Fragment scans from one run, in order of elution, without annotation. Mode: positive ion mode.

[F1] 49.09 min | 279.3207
| m/z | rel. int. |
|---|---|
| 149.123 | 32 |
| 201.010 | 4 |
| 204.795 | 3 |
| 205.120 | 20 |
| 215.224 | 5 |
| 219.135 | 100 |
| 223.042 | 3 |
| 237.023 | 3 |
| 237.885 | 2 |
| 255.915 | 4 |

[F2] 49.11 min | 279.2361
| m/z | rel. int. |
|---|---|
| 149.111 | 80 |
| 201.094 | 9 |
| 205.100 | 19 |
| 205.252 | 3 |
| 219.134 | 100 |
| 220.145 | 7 |
| 237.927 | 3 |
| 251.009 | 6 |
| 255.982 | 6 |
| 261.961 | 3 |

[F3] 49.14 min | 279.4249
| m/z | rel. int. |
|---|---|
| 149.128 | 47 |
| 201.082 | 13 |
| 205.179 | 16 |
| 219.136 | 100 |
| 243.211 | 3 |
| 255.929 | 3 |
| 261.210 | 3 |

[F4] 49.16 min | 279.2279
| m/z | rel. int. |
|---|---|
| 149.107 | 96 |
| 173.117 | 3 |
| 201.136 | 22 |
| 205.152 | 21 |
| 219.133 | 100 |
| 222.995 | 5 |
| 238.023 | 2 |
| 243.273 | 5 |
| 251.041 | 6 |
| 255.900 | 8 |

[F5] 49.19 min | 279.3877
| m/z | rel. int. |
|---|---|
| 149.125 | 21 |
| 169.179 | 3 |
| 201.137 | 23 |
| 205.182 | 9 |
| 219.141 | 100 |
| 250.944 | 4 |
| 261.274 | 2 |

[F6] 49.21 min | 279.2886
| m/z | rel. int. |
|---|---|
| 149.105 | 49 |
| 201.102 | 24 |
| 205.151 | 14 |
| 219.129 | 100 |
| 238.023 | 3 |
| 239.055 | 4 |
| 262.117 | 2 |

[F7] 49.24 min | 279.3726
| m/z | rel. int. |
|---|---|
| 149.124 | 34 |
| 155.179 | 6 |
| 166.211 | 3 |
| 201.152 | 5 |
| 202.117 | 5 |
| 205.024 | 31 |
| 205.204 | 4 |
| 219.105 | 100 |
| 250.085 | 3 |
| 251.057 | 12 |

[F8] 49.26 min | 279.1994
| m/z | rel. int. |
|---|---|
| 149.119 | 64 |
| 189.930 | 3 |
| 201.076 | 17 |
| 205.062 | 11 |
| 219.155 | 100 |
| 220.156 | 10 |
| 223.179 | 4 |
| 237.992 | 6 |
| 242.867 | 4 |
| 254.930 | 5 |

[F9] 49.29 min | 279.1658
| m/z | rel. int. |
|---|---|
| 149.130 | 87 |
| 199.055 | 4 |
| 201.139 | 12 |
| 205.143 | 38 |
| 219.123 | 100 |
| 222.180 | 5 |
| 250.875 | 5 |
| 260.836 | 4 |

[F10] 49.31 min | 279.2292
| m/z | rel. int. |
|---|---|
| 149.141 | 70 |
| 190.993 | 4 |
| 201.097 | 18 |
| 204.756 | 4 |
| 205.129 | 41 |
| 219.135 | 100 |
| 220.031 | 6 |
| 250.978 | 5 |
| 255.877 | 4 |
| 261.185 | 14 |

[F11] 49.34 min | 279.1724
| m/z | rel. int. |
|---|---|
| 149.127 | 82 |
| 201.158 | 33 |
| 204.762 | 10 |
| 205.144 | 41 |
| 219.120 | 100 |
| 250.129 | 3 |
| 250.958 | 12 |
| 255.961 | 2 |
| 259.992 | 3 |

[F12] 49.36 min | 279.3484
| m/z | rel. int. |
|---|---|
| 95.023 | 4 |
| 149.149 | 76 |
| 181.180 | 3 |
| 201.108 | 24 |
| 205.113 | 50 |
| 207.992 | 3 |
| 219.102 | 100 |
| 223.056 | 7 |
| 238.185 | 2 |
| 250.987 | 6 |

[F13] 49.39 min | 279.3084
| m/z | rel. int. |
|---|---|
| 149.105 | 58 |
| 159.148 | 3 |
| 191.130 | 3 |
| 201.077 | 9 |
| 205.139 | 30 |
| 219.144 | 100 |
| 223.211 | 6 |
| 233.023 | 3 |
| 255.858 | 4 |

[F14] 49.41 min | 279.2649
| m/z | rel. int. |
|---|---|
| 149.133 | 76 |
| 199.180 | 5 |
| 201.133 | 18 |
| 205.141 | 62 |
| 219.124 | 100 |
| 222.211 | 2 |
| 223.157 | 12 |
| 255.900 | 3 |
| 261.088 | 3 |

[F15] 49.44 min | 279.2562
| m/z | rel. int. |
|---|---|
| 149.121 | 62 |
| 179.179 | 2 |
| 201.099 | 5 |
| 205.101 | 19 |
| 219.124 | 100 |
| 237.992 | 3 |
| 250.898 | 10 |
| 255.898 | 8 |
| 256.882 | 6 |
| 261.242 | 4 |

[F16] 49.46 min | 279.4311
| m/z | rel. int. |
|---|---|
| 149.153 | 43 |
| 167.086 | 4 |
| 197.180 | 4 |
| 201.134 | 17 |
| 205.204 | 21 |
| 214.992 | 5 |
| 219.173 | 100 |
| 223.148 | 4 |
| 256.086 | 4 |
| 261.169 | 10 |

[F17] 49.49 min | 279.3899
| m/z | rel. int. |
|---|---|
| 149.142 | 64 |
| 190.961 | 3 |
| 201.203 | 11 |
| 205.112 | 22 |
| 219.113 | 100 |
| 251.046 | 4 |

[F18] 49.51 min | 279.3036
| m/z | rel. int. |
|---|---|
| 149.142 | 100 |
| 163.117 | 3 |
| 167.116 | 4 |
| 180.992 | 3 |
| 201.104 | 20 |
| 205.157 | 65 |
| 219.131 | 90 |
| 237.023 | 3 |
| 243.305 | 4 |
| 251.040 | 10 |

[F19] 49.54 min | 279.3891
| m/z | rel. int. |
|---|---|
| 149.121 | 100 |
| 167.178 | 3 |
| 191.179 | 4 |
| 200.148 | 2 |
| 201.114 | 19 |
| 204.149 | 4 |
| 205.172 | 31 |
| 219.137 | 79 |
| 238.074 | 3 |
| 250.924 | 3 |

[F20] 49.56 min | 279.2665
| m/z | rel. int. |
|---|---|
| 149.116 | 100 |
| 161.180 | 4 |
| 201.098 | 14 |
| 205.136 | 32 |
| 219.083 | 91 |
| 221.211 | 3 |
| 233.125 | 3 |
| 238.063 | 4 |
| 250.941 | 4 |
| 255.929 | 7 |

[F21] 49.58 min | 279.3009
| m/z | rel. int. |
|---|---|
| 149.165 | 52 |
| 201.066 | 18 |
| 205.019 | 35 |
| 205.191 | 8 |
| 215.148 | 4 |
| 217.211 | 3 |
| 219.134 | 100 |
| 251.038 | 7 |
| 275.930 | 3 |

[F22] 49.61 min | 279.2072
| m/z | rel. int. |
|---|---|
| 149.119 | 100 |
| 167.109 | 6 |
| 171.117 | 5 |
| 191.170 | 9 |
| 201.105 | 12 |
| 205.136 | 35 |
| 219.178 | 99 |
| 250.901 | 12 |
| 258.304 | 3 |
| 262.179 | 4 |

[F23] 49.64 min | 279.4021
| m/z | rel. int. |
|---|---|
| 149.101 | 81 |
| 167.106 | 5 |
| 191.105 | 7 |
| 201.178 | 17 |
| 205.144 | 47 |
| 219.141 | 100 |
| 220.211 | 4 |
| 223.118 | 13 |
| 235.148 | 6 |
| 251.002 | 4 |

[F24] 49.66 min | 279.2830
| m/z | rel. int. |
|---|---|
| 149.147 | 66 |
| 159.117 | 3 |
| 201.128 | 4 |
| 205.134 | 31 |
| 215.105 | 3 |
| 219.103 | 100 |
| 223.141 | 3 |
| 250.939 | 3 |
| 255.898 | 3 |
| 261.153 | 4 |

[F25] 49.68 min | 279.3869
| m/z | rel. int. |
|---|---|
| 149.120 | 96 |
| 201.140 | 15 |
| 205.145 | 47 |
| 219.139 | 100 |
| 223.273 | 4 |
| 225.180 | 7 |
| 250.943 | 4 |
| 251.154 | 6 |
| 255.981 | 16 |
| 261.932 | 5 |

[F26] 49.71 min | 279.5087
| m/z | rel. int. |
|---|---|
| 133.166 | 5 |
| 149.078 | 58 |
| 193.211 | 4 |
| 201.135 | 17 |
| 205.135 | 23 |
| 219.136 | 100 |
| 251.023 | 3 |
| 255.055 | 4 |
| 255.992 | 3 |

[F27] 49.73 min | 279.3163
| m/z | rel. int. |
|---|---|
| 149.103 | 83 |
| 201.072 | 15 |
| 205.109 | 28 |
| 219.098 | 100 |
| 255.992 | 3 |

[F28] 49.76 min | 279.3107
| m/z | rel. int. |
|---|---|
| 149.124 | 61 |
| 191.140 | 5 |
| 199.048 | 5 |
| 201.128 | 15 |
| 204.119 | 8 |
| 205.152 | 38 |
| 219.134 | 100 |
| 222.117 | 4 |
| 223.117 | 3 |
| 273.930 | 3 |

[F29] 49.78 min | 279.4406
| m/z | rel. int. |
|---|---|
| 149.116 | 81 |
| 163.211 | 2 |
| 201.147 | 18 |
| 204.811 | 6 |
| 205.122 | 29 |
| 219.128 | 100 |
| 221.148 | 3 |
| 233.055 | 2 |
| 261.137 | 4 |

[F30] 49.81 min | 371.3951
| m/z | rel. int. |
|---|---|
| 129.150 | 100 |
| 147.144 | 86 |
| 241.154 | 15 |
| 258.929 | 2 |
| 259.251 | 28 |
| 312.304 | 4 |
| 315.211 | 3 |
| 342.935 | 5 |
| 355.131 | 11 |
| 356.117 | 9 |

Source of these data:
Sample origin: Chlosyne lacinia
Preparation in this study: Freeze-dried samples extracted with MeOH:H2O 7:3 with hydrocortisone internal standard; C18 column, water/acetonitrile with 0.1% formic acid gradient; Bruker amaZon SL ion trap, positive mode.
Sample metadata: extract: methanol:water 7:3; method: positive mode, ion trap
Project: C.lacinia e T. diversifolia
Keywords: LC-MS, Chlosyne lacinia, Tithonia diversifolia
Accession: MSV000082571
